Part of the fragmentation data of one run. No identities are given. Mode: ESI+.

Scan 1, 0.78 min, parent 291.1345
strong (>30%): 157.081
medium (5-30%): 158.081
weak (<5%): 86.095 141.107 144.057 147.074 156.862 156.886 158.116 205.053 226.152 267.900 272.164 274.093 275.063 289.170 289.184

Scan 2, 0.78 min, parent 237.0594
strong (>30%): 173.047 209.067 219.056
medium (5-30%): 134.094 151.027 169.037 189.036 191.057 191.081 192.060 207.061 220.057 227.073
weak (<5%): 233.028

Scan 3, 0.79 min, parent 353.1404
strong (>30%): 219.052 237.062 307.105
medium (5-30%): 151.023 173.045 209.067 219.076 220.054 238.073 249.011 263.081 293.142 307.137 308.110 321.881 338.173 351.098 351.167

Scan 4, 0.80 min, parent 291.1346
strong (>30%): 157.082
weak (<5%): 99.008 112.988 120.055 130.086 157.110 158.088 158.118 159.078 204.065 228.121 229.117 234.133 247.098 254.907 260.910 274.184 289.160

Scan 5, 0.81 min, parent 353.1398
strong (>30%): 219.055 237.063 307.103 307.142
medium (5-30%): 173.048 209.069 263.077
weak (<5%): 112.993 133.020 191.058 215.019 238.958 239.067 257.061 287.110 299.989 305.128 308.123

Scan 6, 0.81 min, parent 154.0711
strong (>30%): 154.074
medium (5-30%): 95.060 96.030 123.036 125.057 126.041 129.980 131.971 132.006 133.017 135.104 144.029 151.025
weak (<5%): 87.104

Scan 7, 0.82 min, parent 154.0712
strong (>30%): 154.073
medium (5-30%): 87.028 96.033 105.039 114.043 116.046 133.014
weak (<5%): 115.968 117.936 118.092 118.937 136.103 136.134 150.865

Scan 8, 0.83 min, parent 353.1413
strong (>30%): 209.069 219.053 237.064 307.144
medium (5-30%): 173.046 191.058 220.055 239.063 307.102 308.106 353.144
weak (<5%): 115.011 171.032 207.055 219.102 238.067 273.057 274.977

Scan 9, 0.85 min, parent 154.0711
strong (>30%): 154.074
medium (5-30%): 105.040 112.037 115.009 125.054 129.981 136.105 141.046 151.029
weak (<5%): 114.042

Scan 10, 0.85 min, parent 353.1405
strong (>30%): 219.052 237.063
medium (5-30%): 173.046 191.058 209.068 307.103 307.142
weak (<5%): 133.014 149.010 189.040 192.062 207.053 220.058 221.053 238.077 255.052 263.078 308.144

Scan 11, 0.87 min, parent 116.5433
strong (>30%): 105.036 115.005
medium (5-30%): 77.983

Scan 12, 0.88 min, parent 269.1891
strong (>30%): 117.089 135.103
medium (5-30%): 89.063 95.093 133.083 145.086 151.040 151.098 157.085 173.048 181.112 201.079 233.171 238.084 245.049 248.941 250.061 251.078

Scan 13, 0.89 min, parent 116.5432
strong (>30%): 105.036 114.043

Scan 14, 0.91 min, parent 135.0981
strong (>30%): 117.095 118.052 126.043 135.100
medium (5-30%): 113.962 115.007 116.154 131.977
weak (<5%): 116.058

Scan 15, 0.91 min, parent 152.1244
strong (>30%): 117.091 135.100
medium (5-30%): 105.036 118.096 132.042 135.061 136.106 152.127
weak (<5%): 106.992 111.072 114.039 125.054 128.015 134.988 135.153 137.103 141.048

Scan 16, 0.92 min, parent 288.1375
strong (>30%): 154.074 228.118 269.157
medium (5-30%): 95.086 145.084 157.085 163.093 190.105 197.119 208.061 223.139 224.134 241.037 241.162 242.139 259.041 272.153 286.139

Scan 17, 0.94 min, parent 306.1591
strong (>30%): 132.102 175.071 219.133 306.159
medium (5-30%): 86.100 102.051 145.025 147.074 154.076 157.016 173.127 194.056 194.905 221.054 241.147 263.946 270.146 288.132

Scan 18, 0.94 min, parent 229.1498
strong (>30%): 95.086 158.116 162.040
medium (5-30%): 116.069 158.178 170.054 183.148 209.060

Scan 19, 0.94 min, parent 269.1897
strong (>30%): 135.101
medium (5-30%): 117.090 119.071 145.089 163.095 163.115 175.020 189.046 190.049 207.118 222.122 229.163 236.042 242.106 252.155 252.955 260.076
weak (<5%): 241.053

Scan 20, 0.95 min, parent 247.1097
strong (>30%): 86.096 144.079 201.118 228.167 229.118 245.094
medium (5-30%): 105.065

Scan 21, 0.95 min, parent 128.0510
strong (>30%): 96.031 105.038 108.985 114.047 115.003 126.056

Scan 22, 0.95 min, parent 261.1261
strong (>30%): 261.129
medium (5-30%): 191.057 209.065 237.063 243.135
weak (<5%): 75.059 133.018 154.085 164.070 173.065 187.112 210.998 219.046 225.086 225.127 243.003 243.106 245.082

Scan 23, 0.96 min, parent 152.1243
strong (>30%): 117.091 135.101
medium (5-30%): 136.105 141.053 152.127
weak (<5%): 87.026 103.072 118.090 124.998 125.052 129.015 134.058 135.145

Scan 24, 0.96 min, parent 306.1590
strong (>30%): 147.075 175.068 176.072 219.131
medium (5-30%): 102.053 133.023 133.107 148.076 166.121 183.110 199.075 221.056 229.074 245.046 260.163 287.102 288.154 289.171

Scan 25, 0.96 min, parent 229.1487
strong (>30%): 95.084 158.116
medium (5-30%): 116.070 149.054 162.056 168.930 183.149 205.035 207.034 212.147
weak (<5%): 124.035 183.983

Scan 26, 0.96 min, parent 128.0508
strong (>30%): 105.038 114.043
medium (5-30%): 78.024 96.033 103.967 118.051
weak (<5%): 126.113

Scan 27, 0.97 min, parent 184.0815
strong (>30%): 159.970 184.085
medium (5-30%): 84.959 97.967 117.035 125.983 126.041 126.119 135.048 136.053 141.958 143.991 154.071 155.071 156.135 160.944 165.127 174.979

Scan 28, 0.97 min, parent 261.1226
strong (>30%): 113.036 123.077 126.100 127.086 130.082 134.057 154.075 191.052 209.890 219.055 220.059 225.088 237.061 239.042 243.104 243.130 244.923
medium (5-30%): 227.113

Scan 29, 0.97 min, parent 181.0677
strong (>30%): 181.071
medium (5-30%): 108.957 113.966 122.061 148.980 159.966 160.058

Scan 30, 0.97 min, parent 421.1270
strong (>30%): 193.054 211.064 217.109 241.036 305.047 421.129
medium (5-30%): 191.064 192.061 209.085 210.973 229.074 230.166 259.046 261.095 307.031 307.143 329.090 338.145

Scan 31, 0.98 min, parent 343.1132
strong (>30%): 127.050 207.044 209.072 227.034 307.137 343.118
medium (5-30%): 154.066 157.080 191.056 209.020 229.035 247.090 249.102 267.115 267.141 285.054 307.183 308.153

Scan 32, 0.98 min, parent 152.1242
strong (>30%): 117.089 135.100
medium (5-30%): 114.044 152.126
weak (<5%): 90.975 96.038 99.080 105.956 106.989 118.092 119.082 125.007 133.014 136.104

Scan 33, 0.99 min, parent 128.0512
strong (>30%): 79.002 87.031 96.032 101.058 105.038 111.060 115.004 117.047 123.050

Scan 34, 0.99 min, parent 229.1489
strong (>30%): 86.097 113.965 123.079 145.950 156.105 158.113 162.043 162.063 183.155 207.029 211.921
medium (5-30%): 211.161

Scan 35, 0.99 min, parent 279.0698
strong (>30%): 207.054 219.056 251.078 279.071
medium (5-30%): 116.068 136.074 163.027 170.068 189.048 191.057 209.079 214.096 220.061 225.058 235.146 237.072 238.074 249.132

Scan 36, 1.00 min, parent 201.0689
strong (>30%): 164.968 201.071
medium (5-30%): 177.980 183.102 183.985
weak (<5%): 142.034 187.003

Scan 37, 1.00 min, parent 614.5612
strong (>30%): 154.076 380.074
medium (5-30%): 206.028 312.932 321.015 328.978 341.071 363.123 424.006 473.700 493.274 525.162 541.607 543.968 546.956 547.522 548.182 556.513

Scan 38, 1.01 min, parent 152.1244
strong (>30%): 117.091 135.101
medium (5-30%): 114.047 136.105 152.126
weak (<5%): 110.058 115.003 118.096 135.138 141.051 145.069 149.009

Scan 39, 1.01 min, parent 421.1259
strong (>30%): 193.054 211.067 241.032 305.052 421.128
medium (5-30%): 138.052 157.089 174.048 197.074 201.006 223.994 229.154 287.041 288.046 290.094 323.030 360.665 376.077

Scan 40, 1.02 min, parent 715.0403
strong (>30%): 350.875 410.841 428.850 447.018 464.867 466.968 507.117 580.962
medium (5-30%): 374.332 378.142 388.977 392.833 411.038 463.991 482.879 581.980 582.937 582.976

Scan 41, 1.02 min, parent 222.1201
strong (>30%): 154.074
medium (5-30%): 105.026 105.042 106.039 133.088 134.057 145.071 147.019 165.027 171.032 173.053 191.058 203.077 205.003 211.010
weak (<5%): 177.113 205.060 209.061

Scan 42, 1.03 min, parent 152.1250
strong (>30%): 117.090 135.099
medium (5-30%): 152.127
weak (<5%): 77.062 87.028 89.065 99.080 107.123 114.044 117.113 118.092 119.053 124.999 136.074 136.106 144.027 147.026

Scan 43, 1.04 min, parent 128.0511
strong (>30%): 105.037 114.045 117.014
medium (5-30%): 96.027 96.998 101.059 113.998 115.005
weak (<5%): 99.000

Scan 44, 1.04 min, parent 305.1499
strong (>30%): 211.062 305.152
medium (5-30%): 111.120 157.043 157.080 171.032 175.067 188.063 191.053 192.062 201.087 229.071 259.150 277.069 287.049 287.087 288.153 290.135

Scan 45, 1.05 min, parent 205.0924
strong (>30%): 188.069
medium (5-30%): 146.061 189.074 205.096
weak (<5%): 118.065 144.079 147.062 159.087 170.060 188.109 190.078

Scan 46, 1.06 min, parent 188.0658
strong (>30%): 146.060 188.069
medium (5-30%): 143.999 144.083 145.070 146.148 147.068 147.105 159.973 166.072 170.116 170.953
weak (<5%): 118.063 169.059 170.078 180.016 182.922 185.961

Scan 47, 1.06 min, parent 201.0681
strong (>30%): 101.064 110.068 148.961 159.970 169.016 174.985 176.973 184.973 184.992 186.968 197.906 199.164
medium (5-30%): 183.870

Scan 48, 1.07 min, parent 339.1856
strong (>30%): 188.070 205.097
medium (5-30%): 146.059 170.063 189.066 206.098 209.030 255.144 267.165 280.120 289.042 302.021 310.916 314.878 319.049 321.014 323.156
weak (<5%): 292.046

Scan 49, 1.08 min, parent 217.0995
strong (>30%): 217.103
medium (5-30%): 157.088 209.065
weak (<5%): 159.077 173.044 174.972 191.050 198.146 198.954 207.052 207.108

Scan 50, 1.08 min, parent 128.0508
strong (>30%): 105.034 114.042 115.004 117.043

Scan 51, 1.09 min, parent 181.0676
strong (>30%): 87.031 98.987 135.064 149.981 157.970 159.008 160.060 161.970 163.938 172.857 175.974 177.996

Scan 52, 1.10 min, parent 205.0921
strong (>30%): 188.070
medium (5-30%): 146.059 189.074
weak (<5%): 114.055 159.089 170.058 188.150

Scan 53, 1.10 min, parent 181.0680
strong (>30%): 181.071
medium (5-30%): 97.967 137.024 141.957 159.967 163.066 165.113
weak (<5%): 113.966 138.067

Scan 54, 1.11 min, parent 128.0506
strong (>30%): 105.039 114.046 126.054
medium (5-30%): 84.081 101.063 108.956

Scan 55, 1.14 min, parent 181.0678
strong (>30%): 155.038 157.971 161.050 181.070
medium (5-30%): 130.067 132.084 133.015 146.907 159.971 162.994

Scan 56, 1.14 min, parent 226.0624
strong (>30%): 226.066
medium (5-30%): 114.042 133.100 157.082 168.101 179.120 184.972 197.073 201.988 202.977 203.020 209.068 209.141

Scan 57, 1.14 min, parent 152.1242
strong (>30%): 135.102
medium (5-30%): 106.991 117.090 125.003 133.021 152.127
weak (<5%): 89.055 146.029

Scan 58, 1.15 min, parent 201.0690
strong (>30%): 164.083 176.996 178.972 184.961

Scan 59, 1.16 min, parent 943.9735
strong (>30%): 174.077 545.890 817.055 846.883 930.413
medium (5-30%): 429.691

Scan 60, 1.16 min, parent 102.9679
strong (>30%): 84.961 88.023 99.530

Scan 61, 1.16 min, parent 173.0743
strong (>30%): 173.077
medium (5-30%): 106.961 115.970 125.054 132.038 138.068 154.064 156.965

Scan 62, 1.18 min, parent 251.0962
strong (>30%): 198.928 234.954 251.099
medium (5-30%): 121.063 165.031 169.110 205.029 215.931 223.073 234.914 240.184

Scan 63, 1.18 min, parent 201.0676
strong (>30%): 201.070
medium (5-30%): 97.099 141.956 166.954 176.983 184.969 191.033 191.941

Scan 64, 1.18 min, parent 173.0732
strong (>30%): 173.075
medium (5-30%): 92.986 133.035 133.976 150.015 154.041 157.027 161.058 168.023

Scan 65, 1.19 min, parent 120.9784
strong (>30%): 84.960 102.972 120.978
medium (5-30%): 100.013
weak (<5%): 110.998

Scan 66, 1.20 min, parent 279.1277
strong (>30%): 95.082 115.075 116.070 169.081 233.075 237.066 246.080 251.082 279.124
medium (5-30%): 133.098 149.014 219.122 222.922 227.010 232.044 242.899 270.095 277.088

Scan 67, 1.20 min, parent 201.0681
strong (>30%): 201.072
medium (5-30%): 99.945 132.041 138.093 142.930 167.020 171.033 175.973 177.973 182.959 188.070
weak (<5%): 173.057 176.976

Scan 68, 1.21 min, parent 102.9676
strong (>30%): 79.020 84.959
medium (5-30%): 97.028

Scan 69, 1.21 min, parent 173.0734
strong (>30%): 173.076
medium (5-30%): 100.076 115.968 143.062 146.033 150.014 156.975

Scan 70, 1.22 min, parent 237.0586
strong (>30%): 209.067 219.054
medium (5-30%): 131.001 133.022 191.059 192.058 195.920 207.053 219.028 220.054 227.078 231.085
weak (<5%): 133.087 165.886

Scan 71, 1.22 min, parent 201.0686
strong (>30%): 148.072 165.056 176.985

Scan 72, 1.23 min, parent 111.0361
strong (>30%): 88.020 99.510 108.535
medium (5-30%): 99.599

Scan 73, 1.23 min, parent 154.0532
strong (>30%): 154.055
medium (5-30%): 99.007 105.036 106.991 117.071 124.999 130.998 135.933 141.051

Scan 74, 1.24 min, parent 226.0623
strong (>30%): 184.968 226.066
medium (5-30%): 113.021 115.084 140.039 167.064 179.118 191.140 205.001 206.983 207.996 215.030

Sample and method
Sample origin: Homo sapiens
Instrument: maXis
Clinical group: healthy
Method: C18 reverse phase, ESI positive, maXis
Extract: ethanol-water 1:1
Material: facial skin swab
Project: Shiseido skin samples
Accession: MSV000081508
